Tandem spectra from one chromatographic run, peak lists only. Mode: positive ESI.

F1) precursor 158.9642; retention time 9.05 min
ion at 90.978, 1.000

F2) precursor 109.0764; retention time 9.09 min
ion at 109.076, 1.000

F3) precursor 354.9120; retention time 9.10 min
ion at 221.274, 0.100
ion at 222.916, 0.195
ion at 224.907, 0.314
ion at 240.920, 1.000
ion at 258.934, 0.218
ion at 308.913, 0.169
ion at 320.872, 0.444
ion at 338.818, 0.241
ion at 338.872, 0.502
ion at 353.205, 0.253

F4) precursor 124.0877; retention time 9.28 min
ion at 123.052, 0.011
ion at 123.093, 0.149
ion at 123.964, 0.032
ion at 123.991, 0.023
ion at 124.038, 0.025
ion at 124.087, 1.000

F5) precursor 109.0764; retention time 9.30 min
ion at 109.079, 1.000

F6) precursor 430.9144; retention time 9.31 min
ion at 184.889, 0.125
ion at 226.951, 1.000
ion at 279.901, 0.119
ion at 295.104, 0.146
ion at 305.007, 0.123
ion at 317.859, 0.123
ion at 340.877, 0.147
ion at 405.209, 0.130
ion at 429.035, 0.159
ion at 429.281, 0.153

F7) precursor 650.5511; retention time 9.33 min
ion at 93.069, 0.076
ion at 171.120, 0.072
ion at 334.286, 0.081
ion at 364.830, 0.066
ion at 389.070, 0.062
ion at 402.332, 0.065
ion at 419.884, 0.060
ion at 515.234, 0.060
ion at 603.400, 0.064
ion at 650.551, 1.000

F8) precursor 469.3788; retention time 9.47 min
ion at 287.167, 0.079
ion at 308.906, 0.110
ion at 351.019, 0.130
ion at 360.172, 0.098
ion at 422.806, 0.130
ion at 425.774, 0.069
ion at 440.793, 0.082
ion at 454.747, 0.042
ion at 466.539, 0.057
ion at 469.377, 1.000

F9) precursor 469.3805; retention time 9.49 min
ion at 299.107, 0.153
ion at 336.980, 0.143
ion at 340.873, 0.109
ion at 344.225, 0.121
ion at 345.803, 0.092
ion at 425.199, 0.134
ion at 469.379, 1.000

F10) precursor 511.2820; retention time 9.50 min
ion at 142.938, 0.330
ion at 160.974, 0.258
ion at 173.012, 0.187
ion at 178.961, 0.258
ion at 257.072, 0.145
ion at 302.864, 0.187
ion at 446.818, 0.152
ion at 469.325, 0.214
ion at 469.382, 1.000
ion at 511.282, 0.221

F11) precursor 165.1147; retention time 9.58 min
ion at 124.085, 0.634
ion at 149.082, 0.109
ion at 165.111, 1.000

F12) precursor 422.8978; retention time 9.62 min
ion at 219.057, 0.216
ion at 226.944, 0.225
ion at 240.918, 1.000
ion at 262.896, 0.250
ion at 300.879, 0.238
ion at 308.908, 0.673
ion at 310.907, 0.293
ion at 367.242, 0.231
ion at 376.892, 0.766
ion at 421.232, 0.247

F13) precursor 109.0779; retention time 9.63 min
ion at 99.516, 1.000

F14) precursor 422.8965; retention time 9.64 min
ion at 216.919, 0.191
ion at 222.905, 0.626
ion at 240.916, 0.318
ion at 241.916, 0.194
ion at 262.892, 0.232
ion at 300.881, 0.209
ion at 308.909, 1.000
ion at 342.850, 0.191
ion at 357.105, 0.353
ion at 361.863, 0.353

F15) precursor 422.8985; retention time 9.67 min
ion at 158.967, 0.151
ion at 199.020, 0.170
ion at 226.951, 0.151
ion at 240.918, 1.000
ion at 244.887, 0.172
ion at 280.930, 0.271
ion at 308.908, 0.514
ion at 348.892, 0.264
ion at 361.856, 0.225
ion at 376.893, 0.443

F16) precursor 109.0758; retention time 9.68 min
ion at 99.512, 0.209
ion at 109.076, 1.000

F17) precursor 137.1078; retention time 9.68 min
ion at 119.059, 0.503
ion at 137.107, 1.000

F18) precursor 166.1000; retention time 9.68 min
ion at 125.096, 0.082
ion at 126.081, 0.161
ion at 137.071, 0.322
ion at 149.089, 0.292
ion at 164.118, 0.350
ion at 166.096, 1.000

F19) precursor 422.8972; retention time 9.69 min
ion at 188.903, 0.220
ion at 216.927, 0.310
ion at 222.910, 1.000
ion at 224.902, 0.169
ion at 240.918, 0.643
ion at 244.888, 0.198
ion at 306.837, 0.222
ion at 308.901, 0.351
ion at 338.862, 0.157
ion at 360.853, 0.303

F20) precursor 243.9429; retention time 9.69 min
ion at 107.969, 0.893
ion at 132.100, 1.000
ion at 204.066, 1.000
ion at 242.283, 0.762

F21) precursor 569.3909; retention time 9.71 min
ion at 226.954, 0.758
ion at 280.909, 0.758
ion at 322.866, 0.835
ion at 362.922, 0.868
ion at 457.256, 1.000
ion at 458.831, 0.835
ion at 478.787, 0.857
ion at 484.835, 0.660
ion at 506.813, 0.594
ion at 524.812, 1.000

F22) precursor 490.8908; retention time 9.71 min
ion at 216.921, 0.369
ion at 240.919, 1.000
ion at 308.908, 0.371
ion at 312.870, 0.231
ion at 348.898, 0.297
ion at 427.112, 0.229
ion at 428.840, 0.371
ion at 436.871, 0.297
ion at 444.869, 0.226
ion at 446.974, 0.238

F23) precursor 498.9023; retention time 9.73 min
ion at 96.919, 0.293
ion at 140.972, 0.249
ion at 226.954, 1.000
ion at 258.915, 0.252
ion at 300.887, 0.243
ion at 304.857, 0.227
ion at 322.869, 0.735
ion at 365.128, 0.274
ion at 450.830, 0.331
ion at 496.954, 0.230

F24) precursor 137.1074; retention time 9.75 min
ion at 109.072, 0.229
ion at 137.106, 1.000

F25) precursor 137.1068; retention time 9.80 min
ion at 136.096, 0.791
ion at 137.107, 1.000

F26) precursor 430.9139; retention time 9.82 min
ion at 158.966, 0.489
ion at 226.951, 1.000
ion at 227.960, 0.160
ion at 294.946, 0.249
ion at 296.985, 0.170
ion at 322.864, 0.170
ion at 365.018, 0.158
ion at 368.873, 0.158
ion at 403.875, 0.149
ion at 429.183, 0.151

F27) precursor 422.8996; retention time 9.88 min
ion at 158.967, 0.164
ion at 216.924, 0.288
ion at 222.911, 0.256
ion at 240.916, 1.000
ion at 262.904, 0.191
ion at 308.913, 0.308
ion at 360.856, 0.310
ion at 376.883, 0.209
ion at 376.922, 0.213
ion at 421.282, 0.205

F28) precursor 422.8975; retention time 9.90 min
ion at 201.922, 0.206
ion at 203.067, 0.182
ion at 222.908, 0.230
ion at 226.950, 0.276
ion at 240.920, 1.000
ion at 308.906, 0.710
ion at 309.918, 0.225
ion at 359.838, 0.189
ion at 360.853, 0.787
ion at 376.889, 0.213

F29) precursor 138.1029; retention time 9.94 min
ion at 90.018, 0.012
ion at 97.075, 0.049
ion at 120.067, 0.055
ion at 138.105, 1.000

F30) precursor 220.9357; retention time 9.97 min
ion at 84.958, 0.433
ion at 90.977, 0.903
ion at 127.088, 0.368
ion at 163.111, 0.421
ion at 169.941, 0.445
ion at 172.913, 0.352
ion at 174.934, 0.449
ion at 187.945, 0.397
ion at 196.965, 1.000
ion at 201.948, 0.296

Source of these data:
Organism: Homo sapiens
MS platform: maXis
Clinical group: healthy
Method: C18 reverse phase, ESI positive, maXis
Extract: ethanol-water 1:1
Material: facial skin swab
Title: Shiseido skin samples
MassIVE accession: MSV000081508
